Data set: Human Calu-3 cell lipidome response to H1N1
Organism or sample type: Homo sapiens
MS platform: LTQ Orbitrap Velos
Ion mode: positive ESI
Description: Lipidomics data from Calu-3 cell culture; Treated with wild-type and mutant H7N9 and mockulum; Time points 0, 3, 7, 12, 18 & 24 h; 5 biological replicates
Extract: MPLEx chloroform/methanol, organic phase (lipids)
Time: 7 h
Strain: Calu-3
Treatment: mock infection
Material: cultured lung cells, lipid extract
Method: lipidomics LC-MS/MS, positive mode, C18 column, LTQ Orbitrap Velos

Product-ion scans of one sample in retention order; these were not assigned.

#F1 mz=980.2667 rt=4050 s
962.907=1.7
888.588=1.6
474.995=3.6
460.941=1.8
429.081=3.3
418.990=7.0
415.032=19.0
400.979=13.1
359.023=74.0
355.065=37.3
344.972=28.7
342.993=3.3
341.013=47.5
326.961=9.2
324.983=9.7
309.998=5.8
308.995=2.2
307.999=4.0
299.058=82.2
285.006=49.8
283.027=5.8
281.047=75.8
268.976=3.9
266.996=10.2
265.017=3.1
239.092=32.9
225.040=64.0
221.081=86.5
209.009=5.8
207.967=1.7
207.029=8.9
184.071=4.2
167.053=16.9
149.043=100.0
147.064=10.3
104.105=2.5

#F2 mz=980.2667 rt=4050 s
963.391=36.0
962.475=40.0
961.624=20.0
959.660=8.5
936.359=6.8
922.919=8.2
921.684=8.8
920.723=26.0
919.549=23.7
917.765=10.4
894.607=12.5
857.856=6.7
796.575=10.4
794.722=7.0
762.575=6.0
724.873=6.1
672.802=7.8
576.492=6.5
575.592=45.1
574.557=82.5
572.561=18.9
549.578=21.4
548.582=17.8
546.447=8.9
503.148=86.3
429.115=100.0
415.065=10.8
355.058=40.6
341.005=57.8
326.914=7.2
324.967=16.4
307.848=6.9
295.148=9.8
280.986=59.5
267.160=7.0
265.060=10.2

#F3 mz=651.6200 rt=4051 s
647.221=5.9
633.623=5.7
313.270=69.3
303.783=4.3
299.253=4.8
282.313=7.8
265.268=26.8
264.265=45.3
257.245=15.1
239.234=43.3
187.859=4.4
158.099=5.0
151.147=7.8
137.131=12.2
125.131=19.6
123.115=31.8
111.116=57.2
109.100=39.7
97.100=100.0
95.085=62.6

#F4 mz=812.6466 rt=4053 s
810.794=2.1
804.122=2.7
803.227=8.6
795.552=13.4
794.816=14.3
794.013=10.0
788.522=3.2
776.467=3.1
770.173=3.2
769.447=9.5
768.422=4.9
764.925=3.7
756.474=2.1
753.675=100.0
752.655=12.6
737.636=2.6
725.642=34.4
714.599=26.3
700.865=2.8
684.269=4.3
670.612=2.5
649.699=2.7
645.584=2.1
627.491=5.9
605.661=33.8
596.430=2.6
546.295=3.8
512.326=8.0
474.467=14.6
472.162=2.4
466.253=4.5
462.354=2.9
454.293=5.7
450.410=2.3
207.931=27.2
184.151=14.5

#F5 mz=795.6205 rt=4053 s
777.089=19.7
764.751=31.6
754.338=34.5
736.599=100.0
735.271=22.6
700.309=39.6
685.245=16.2
657.613=22.8
654.669=37.1
653.605=38.6
645.724=29.6
617.718=28.0
615.809=50.4
611.626=47.9
599.454=53.2
592.847=45.8
585.624=63.3
583.601=21.3
570.345=35.5
563.541=27.3
551.692=31.5
543.474=17.0
539.603=23.4
536.128=27.2
535.314=15.7
473.375=17.7
451.518=18.6
352.349=44.7
339.208=20.3
309.091=22.4
299.270=16.0
267.163=18.5
257.271=26.6
237.116=43.4
213.158=35.9
197.128=46.9

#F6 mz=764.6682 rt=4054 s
764.676=78.6
748.627=2.4
747.792=34.4
746.679=12.2
733.063=2.6
721.413=3.2
706.583=2.6
705.425=9.1
690.364=2.1
669.357=4.1
667.322=2.2
666.568=2.7
641.620=20.2
640.671=3.7
623.499=2.7
622.601=2.5
619.688=26.2
603.597=14.1
575.594=90.9
551.513=3.1
547.601=16.0
521.569=8.7
519.500=5.0
507.546=2.1
503.395=2.3
496.603=2.1
495.532=4.4
493.430=85.2
491.792=3.0
467.524=5.4
465.404=100.0
461.401=1.9
334.360=2.4
245.134=1.9
185.049=2.0
184.063=5.5

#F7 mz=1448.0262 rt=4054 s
1431.499=91.9
1430.523=25.1
1396.412=34.8
1389.748=27.5
1307.130=17.0
1236.363=17.4
1195.654=22.0
1168.394=26.1
1125.774=22.5
1122.698=16.9
992.135=20.7
899.752=19.5
876.594=100.0
875.675=52.3
874.503=23.5
873.620=54.0
872.515=70.2
864.533=29.8
858.550=16.5
850.474=73.2
849.683=50.7
848.357=48.3
847.505=85.6
845.602=22.9
844.625=19.1
824.658=14.5
802.294=40.5
778.913=24.3
725.505=21.3
698.799=15.1
619.693=21.4
602.587=60.5
601.502=50.9
599.674=50.9
574.551=57.1
573.621=31.7

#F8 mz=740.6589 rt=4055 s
681.473=47.8
599.501=12.2
579.517=38.2
578.516=14.5
577.517=14.5
557.482=11.6
551.489=38.2
550.484=17.1
535.504=23.9
495.426=21.9
494.420=14.3
469.411=24.1
468.406=23.7
467.395=40.6
466.391=41.7
465.390=13.1
441.379=49.0
440.376=65.0
439.373=25.1
338.336=10.9
314.248=14.1
313.248=18.1
197.078=10.5
184.071=51.3
155.141=15.9
146.980=100.0
137.131=14.8
135.115=25.5
127.110=24.7
123.115=15.1
121.100=22.6
111.115=12.4
109.100=32.2
97.100=25.5
96.087=15.0
95.084=56.7

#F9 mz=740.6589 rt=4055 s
724.940=2.0
723.687=40.6
722.843=24.7
705.670=2.8
704.773=2.2
697.636=2.1
682.633=7.3
681.627=26.6
599.642=12.4
594.627=4.1
580.634=2.1
579.602=100.0
578.694=46.5
577.666=9.2
551.543=67.0
550.564=37.0
549.720=13.6
523.656=12.2
522.573=8.2
497.486=4.2
496.552=3.8
495.507=27.9
494.583=13.9
493.900=5.8
469.461=39.2
468.450=39.0
467.463=82.7
466.466=64.3
465.450=22.0
454.531=3.8
453.544=2.9
441.435=67.8
440.414=80.7
439.420=34.1
314.344=3.2
313.315=2.1

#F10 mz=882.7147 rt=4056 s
865.836=5.3
864.898=50.9
863.899=8.4
839.681=17.2
838.862=5.5
834.774=4.7
824.786=5.7
823.835=90.2
822.737=36.3
821.918=7.4
797.773=5.4
795.104=5.1
784.747=8.6
758.872=5.6
741.810=9.0
739.356=5.7
699.660=13.6
697.736=4.7
628.605=6.5
627.618=6.7
600.552=17.3
585.600=10.3
572.703=7.2
543.370=5.4
514.332=5.4
507.544=6.0
489.846=5.0
488.142=4.6
487.161=8.3
478.409=15.0
465.394=4.8
313.385=4.4
284.256=6.4
186.091=10.4
185.138=34.3
184.037=100.0

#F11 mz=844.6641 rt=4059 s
827.946=4.3
826.915=16.5
826.017=10.9
816.007=7.2
808.517=6.2
789.543=11.5
788.404=16.2
785.707=100.0
784.519=5.3
760.326=10.1
720.757=45.8
704.007=7.1
698.639=19.9
661.347=14.5
650.642=4.0
635.611=10.4
633.334=23.0
631.382=4.2
620.690=6.1
611.064=13.6
607.478=6.7
601.664=4.9
594.192=4.2
593.402=27.9
591.390=11.9
588.603=6.8
518.703=4.9
492.444=8.1
470.346=6.4
464.285=20.3
462.387=4.6
437.189=4.5
395.178=8.7
317.080=4.2
185.079=4.6
183.960=78.2

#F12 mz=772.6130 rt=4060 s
754.810=36.1
753.764=8.6
743.313=11.2
713.496=94.7
712.267=5.8
688.899=14.1
661.564=14.5
660.803=21.1
652.067=4.2
646.577=6.2
633.281=25.6
627.697=11.1
616.339=8.3
521.146=25.0
519.437=6.3
515.294=5.8
488.175=7.3
478.420=8.5
473.389=5.0
467.572=13.5
446.023=14.3
441.374=8.1
439.425=4.2
390.410=7.4
387.861=8.7
379.210=15.5
374.132=10.8
362.332=8.6
294.973=7.9
287.271=8.5
270.282=7.6
185.176=11.2
184.018=100.0

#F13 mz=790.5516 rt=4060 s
773.398=10.2
772.751=52.0
761.423=20.9
759.059=6.9
747.508=18.0
735.396=10.3
731.760=100.0
690.042=14.4
666.611=59.0
663.545=27.4
654.670=6.6
649.681=18.2
612.630=7.4
607.577=17.7
601.820=15.7
586.398=58.8
584.756=15.1
564.596=7.9
552.678=8.6
542.554=8.7
537.258=7.6
536.582=11.8
520.641=4.4
506.529=8.6
505.224=6.7
424.320=5.3
421.761=4.4
412.494=10.6
321.352=11.5
319.317=7.1
184.129=30.2

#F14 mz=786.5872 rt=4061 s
768.601=46.2
766.140=10.7
750.574=19.7
744.786=15.6
741.596=12.0
729.054=13.1
727.474=21.2
614.503=14.9
597.281=8.3
568.488=23.0
548.296=12.8
534.305=19.4
533.219=30.9
504.517=9.9
490.280=16.5
487.016=15.8
455.352=20.4
382.343=5.2
352.430=22.3
247.055=5.9
183.982=100.0

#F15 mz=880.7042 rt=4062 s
863.724=2.5
862.608=2.2
837.652=11.3
822.899=1.4
821.682=27.8
820.654=8.6
795.666=1.1
739.828=12.6
697.671=3.4
675.624=1.5
673.821=1.1
614.527=3.4
592.619=3.5
312.355=1.8
284.222=4.8
283.215=5.2
256.272=1.2
255.200=2.5
184.981=2.2
183.990=100.0

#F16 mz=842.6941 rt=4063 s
825.255=32.4
823.974=13.7
807.364=7.7
786.593=7.2
785.023=4.2
784.353=6.2
783.603=70.3
779.969=7.4
771.401=3.8
754.477=5.4
719.795=11.7
718.861=35.8
707.561=4.2
696.735=7.6
674.888=4.2
653.730=4.1
640.561=4.6
636.825=5.3
633.843=7.7
604.506=7.5
592.573=14.8
589.135=14.8
587.307=7.9
586.645=8.2
579.795=4.9
577.882=6.9
574.371=9.1
559.570=5.1
558.626=4.7
557.463=3.8
537.721=10.9
520.355=8.8
516.321=4.4
378.348=6.5
341.115=7.8
184.094=100.0

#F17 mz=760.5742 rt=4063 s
743.466=1.7
742.766=3.8
741.763=2.8
636.622=1.4
504.523=1.6
503.653=3.1
502.686=1.8
496.420=2.5
478.467=1.2
431.174=1.3
184.934=1.9
183.976=100.0

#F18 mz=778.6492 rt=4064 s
770.114=8.2
761.458=18.3
760.737=28.3
751.137=2.4
743.813=15.7
736.705=2.1
735.977=2.5
722.519=4.1
720.300=4.2
719.550=3.7
716.725=3.6
702.622=2.9
697.618=2.4
694.561=6.0
688.620=3.8
668.669=2.2
654.704=71.4
646.329=2.9
637.532=4.6
633.713=4.6
538.793=2.7
487.513=3.8
464.485=2.8
439.504=3.1
415.401=3.4
392.415=4.1
390.466=6.9
387.386=5.6
369.287=3.5
328.273=2.2
313.191=2.4
231.243=4.0
206.156=4.6
186.046=14.8
185.004=28.3
184.020=100.0

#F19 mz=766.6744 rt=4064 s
707.488=6.0
605.533=21.3
604.531=8.3
577.503=33.0
576.499=16.0
549.473=6.3
521.439=5.5
495.425=12.0
494.423=11.6
493.411=19.6
492.407=17.9
469.410=22.5
468.407=20.9
467.396=44.7
466.391=42.7
465.389=17.6
266.253=9.9
265.249=8.0
184.071=100.0
156.145=5.7
155.141=10.8
149.130=5.5
146.980=19.0
137.131=7.8
135.115=11.5
127.110=8.9
123.115=11.1
122.103=5.6
121.100=13.1
111.116=5.0
110.103=8.0
109.100=19.6
107.084=5.6
97.100=10.1
96.088=10.9
95.084=33.2

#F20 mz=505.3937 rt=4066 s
496.461=58.7
492.211=27.6
491.459=25.9
486.882=100.0
474.903=67.8
473.140=31.0
469.494=47.6
463.851=26.3
462.263=45.1
459.147=20.9
455.507=15.9
448.371=31.9
445.209=50.9
434.769=9.6
421.375=74.1
416.420=22.6
407.404=20.4
403.171=36.4
378.009=25.9
355.298=30.3
323.214=27.2
305.286=28.6
269.265=41.9
253.078=56.6
249.172=9.3
220.190=13.4
212.229=49.5
191.244=25.2

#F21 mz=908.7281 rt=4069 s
898.892=2.3
892.018=2.0
891.140=12.3
890.081=2.2
880.382=4.4
872.912=6.2
870.708=2.2
865.700=5.1
852.254=3.6
850.711=7.3
849.712=100.0
848.759=16.8
847.672=2.5
820.524=3.0
810.541=2.6
809.916=2.0
784.374=3.4
780.374=2.5
767.796=44.2
757.438=4.0
725.758=10.6
724.860=3.1
703.883=3.4
667.765=2.5
635.518=2.3
626.495=5.8
624.773=2.4
594.636=3.3
574.513=3.0
547.547=2.0
540.521=3.3
504.449=4.4
283.226=2.3
186.077=2.1
185.096=7.8
184.019=37.4

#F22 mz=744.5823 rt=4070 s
728.644=1.7
727.779=7.1
726.766=11.3
726.110=2.0
714.641=2.2
709.791=1.6
702.476=1.5
701.500=1.1
700.377=1.5
686.629=2.6
685.519=7.8
684.373=3.2
670.753=2.1
669.632=1.9
604.601=2.1
603.590=63.1
600.722=1.6
599.989=1.2
572.657=2.0
504.441=3.1
490.458=2.8
489.387=3.3
488.462=1.9
487.500=7.3
480.257=1.2
478.401=1.2
474.356=6.9
473.384=2.8
462.331=3.4
461.460=4.2
406.473=2.9
405.437=3.0
377.367=2.7
280.203=1.4
184.926=2.5
183.981=100.0

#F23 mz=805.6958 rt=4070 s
682.636=4.0
623.492=1.1
187.078=3.2
186.075=18.8
185.074=22.8
184.071=100.0
146.980=10.1
124.998=5.3
104.105=1.6
95.084=1.8

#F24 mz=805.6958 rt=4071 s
789.723=8.9
788.715=49.9
778.169=7.0
750.067=8.1
748.634=19.0
747.665=64.0
726.826=8.2
719.667=34.4
682.753=100.0
676.387=7.1
649.769=17.2
648.929=3.4
646.490=8.7
644.795=5.3
623.584=26.3
589.795=7.5
588.593=13.6
565.624=7.6
550.398=7.4
427.994=15.6
411.354=3.7
365.284=4.4
354.209=8.9
185.192=7.0
183.946=7.9

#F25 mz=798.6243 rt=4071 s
798.629=10.9
739.552=25.7
615.560=3.0
593.579=8.1
207.996=2.7
186.075=1.1
185.075=3.2
184.071=100.0
146.980=5.7
124.998=1.2

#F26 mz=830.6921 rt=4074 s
812.820=5.5
802.399=1.3
787.849=2.0
774.162=2.0
771.648=6.4
770.477=1.1
707.559=1.7
689.763=8.9
668.621=1.9
647.761=2.6
590.159=2.8
579.364=1.8
574.691=1.1
562.612=1.1
558.469=1.1
547.583=3.5
515.793=1.5
494.204=1.9
323.270=1.0
186.053=3.1
185.072=5.8
184.092=100.0

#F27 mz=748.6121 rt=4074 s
742.171=1.6
732.446=1.6
731.699=5.2
730.877=3.5
717.579=1.6
707.837=1.8
705.542=3.0
704.496=2.5
690.558=2.5
689.689=2.1
688.778=1.7
667.403=2.0
664.625=1.1
643.965=1.5
626.449=1.4
625.761=1.9
624.764=1.1
617.530=2.0
605.593=1.1
589.736=1.1
567.537=1.6
540.706=2.3
538.094=2.1
525.806=1.1
521.350=1.2
519.428=2.0
479.676=1.9
427.370=1.4
393.374=1.1
365.440=1.2
364.297=1.6
315.266=1.1
312.788=1.4
185.959=1.1
185.063=16.3
184.033=100.0

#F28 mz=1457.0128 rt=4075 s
1445.053=19.2
1440.534=49.4
1439.822=100.0
1419.567=19.7
1413.313=31.5
1412.192=33.6
1398.888=15.9
1398.077=39.3
1351.846=16.8
1286.520=21.1
1280.064=20.2
1267.938=31.3
1244.110=26.0
1215.231=19.8
1204.306=21.1
1201.973=23.2
1188.859=24.7
1175.234=23.0
1130.692=27.6
995.038=18.8
988.686=20.0
928.686=23.0
909.687=20.2
882.868=18.4
880.472=18.6
879.578=58.0
855.436=40.4
853.975=23.3
852.616=29.0
848.699=16.7
737.352=21.5
727.568=18.5
652.367=24.9
605.605=34.4
604.708=23.2
311.214=23.2

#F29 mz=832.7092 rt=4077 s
818.555=6.2
816.656=4.9
815.765=11.1
814.777=33.2
812.924=12.4
789.871=9.1
788.573=5.1
787.490=8.2
775.654=4.5
773.683=34.1
773.045=4.5
715.810=5.7
709.549=5.4
691.804=20.3
657.547=4.2
649.859=9.9
648.504=4.2
621.315=4.2
590.755=8.7
589.132=6.9
580.490=8.1
577.604=6.6
576.564=6.4
575.716=12.6
561.414=6.8
551.729=5.9
548.314=4.3
533.536=4.0
492.407=13.2
441.296=9.0
438.485=4.2
404.318=3.9
377.213=4.8
327.015=7.3
185.081=35.1
184.085=100.0

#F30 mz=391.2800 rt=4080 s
382.445=10.3
379.242=6.9
376.977=5.4
375.736=8.1
374.322=21.0
373.289=88.6
364.447=5.3
363.710=20.1
350.330=12.4
349.307=7.0
348.148=8.2
345.375=34.3
331.178=18.1
327.318=3.7
307.334=6.0
299.347=18.4
287.058=12.1
279.124=100.0
265.273=6.2
263.171=3.8
261.138=35.7
249.962=4.0
241.188=3.3
231.121=10.1
219.032=3.7
182.092=3.1
181.158=2.4
177.100=8.3
167.197=25.5
159.029=8.3
149.014=42.9
123.062=6.9
113.113=13.2
95.047=6.1

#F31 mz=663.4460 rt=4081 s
645.585=1.6
608.470=1.3
607.402=100.0
551.341=15.4

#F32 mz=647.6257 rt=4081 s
441.287=2.6
347.173=2.9
297.275=3.2
257.244=2.3
239.234=2.5
221.224=1.2
165.162=1.5
151.146=1.8
149.131=1.8
147.115=1.1
137.131=4.0
135.115=4.0
125.131=9.0
123.116=9.3
121.100=4.6
112.119=1.7
111.116=48.5
109.100=21.0
107.084=2.9
98.104=4.0
97.100=100.0
97.064=1.2
96.088=1.1
95.085=30.0
93.069=2.9

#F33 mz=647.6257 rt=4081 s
629.700=2.9
591.431=1.3
441.314=2.6
391.375=100.0
373.368=56.8
331.330=1.6
317.318=2.3
309.297=1.4
307.298=2.0
303.338=2.5
297.331=5.5
293.321=1.7
291.271=2.4
279.239=1.7
277.315=1.4
275.254=3.3
265.216=1.7
261.295=4.3
247.195=4.8
239.225=2.0
235.203=1.2
233.174=4.4
221.223=1.5
219.194=3.3
207.191=1.6
205.098=3.5
193.165=2.3
191.120=2.3
179.116=2.6
177.187=1.9
165.110=2.6
163.078=2.2
151.057=3.0
149.056=2.7
137.154=1.9
135.155=2.1

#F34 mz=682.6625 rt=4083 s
671.982=15.1
666.494=72.3
665.827=91.6
664.742=100.0
655.747=16.4
651.636=20.2
647.568=17.6
641.884=36.4
626.531=62.6
583.207=7.9
563.782=60.4
559.506=11.1
555.373=10.5
552.576=29.8
520.488=11.0
514.619=9.6
509.371=9.8
505.599=40.1
502.552=84.5
501.353=15.0
495.706=6.8
489.310=43.9
486.475=29.4
453.310=20.1
425.501=15.4
407.112=13.3
391.163=14.0
372.410=25.7
355.297=13.2
340.297=16.0
315.377=23.1
311.374=20.2
300.264=43.3
228.128=13.6
227.017=12.5
203.089=10.4

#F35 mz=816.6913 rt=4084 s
800.673=2.2
799.745=32.5
798.769=9.3
781.713=8.2
773.564=3.2
757.623=16.5
731.772=1.0
700.614=1.5
675.739=5.2
637.617=1.6
633.764=1.6
627.705=3.0
599.539=12.7
578.419=1.5
573.490=2.5
571.491=3.2
547.473=2.6
545.535=4.2
533.533=1.8
521.541=4.7
519.530=10.0
517.481=6.4
499.302=1.1
493.527=1.9
491.593=2.5
489.443=1.1
337.419=1.1
261.199=1.1
185.031=4.7
184.005=100.0

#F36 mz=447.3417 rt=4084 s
438.170=8.9
435.971=5.8
431.365=73.1
430.496=100.0
429.296=58.9
428.305=5.7
412.298=27.7
406.717=16.8
405.246=4.5
402.354=19.4
401.242=9.3
392.272=2.3
373.249=21.4
359.350=3.3
341.358=6.9
335.112=10.6
327.368=7.6
307.215=15.4
302.361=9.2
289.685=12.5
289.014=78.2
260.124=7.7
235.213=7.5
199.248=7.4
141.118=82.7
113.048=4.8

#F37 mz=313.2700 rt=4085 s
313.270=100.0
257.244=19.8
239.234=5.1
221.224=1.7
219.208=1.0
201.183=0.9
187.167=1.3
173.151=1.5
163.147=0.7
159.136=1.2
153.125=1.0
151.146=1.4
149.130=1.1
145.120=1.0
139.110=1.0
137.131=4.2
135.115=1.2
131.105=1.4
129.053=0.7
125.131=0.9
125.094=1.0
123.115=10.9
121.100=1.2
117.090=2.9
111.116=3.1
111.043=0.7
109.100=21.2
107.084=1.3
103.074=6.4
101.059=1.3
99.079=0.6
97.100=11.3
97.063=0.7
95.084=34.0
93.069=1.1
91.053=1.1

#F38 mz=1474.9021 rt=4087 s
1458.116=5.6
1446.307=1.8
1441.486=1.5
1417.026=3.6
1410.432=1.8
1380.132=4.7
1377.802=1.4
1347.300=1.7
1331.507=1.3
1328.387=1.3
1326.388=3.3
1222.463=2.0
1186.710=2.5
1159.661=1.8
1109.212=1.2
901.836=4.9
900.501=1.8
887.461=1.8
881.534=1.6
877.595=5.2
876.625=2.9
875.554=100.0
873.636=10.7
872.569=1.5
857.460=7.2
855.379=1.1
716.361=1.0
627.491=1.5
603.694=9.1
602.799=3.3
601.679=24.1
599.637=3.4
575.446=2.3
456.159=1.1
448.341=3.1

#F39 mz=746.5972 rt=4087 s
738.215=7.0
729.667=13.6
728.791=16.0
727.868=2.1
715.946=5.9
712.908=3.1
698.949=5.2
645.879=3.7
643.621=4.8
642.076=1.7
634.101=5.6
631.532=5.5
621.541=3.4
615.175=3.1
567.670=5.2
564.617=4.3
545.540=1.7
533.642=4.4
531.646=5.2
517.346=3.1
508.530=3.6
493.424=2.2
492.466=4.0
489.359=2.6
480.375=5.8
476.521=2.5
463.347=2.7
450.358=2.3
424.464=4.6
374.324=3.1
321.347=3.5
315.230=1.7
279.117=2.8
239.990=2.3
185.043=8.7
184.015=100.0

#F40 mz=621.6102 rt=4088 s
621.609=100.0
614.454=2.1
527.176=2.2
514.851=1.9
464.240=2.0
381.368=2.6
353.336=6.0
341.343=2.1
306.303=2.0
297.275=18.2
257.244=11.2
239.233=23.9
226.047=1.9
221.223=3.7
207.964=2.5
183.208=2.2
165.162=2.9
155.177=5.9
151.146=4.6
141.162=6.0
139.147=2.2
139.063=1.8
137.131=8.6
127.146=8.5
125.131=5.6
123.115=18.0
113.131=12.4
111.116=17.5
109.100=30.0
99.116=18.0
97.100=30.0
95.084=40.3
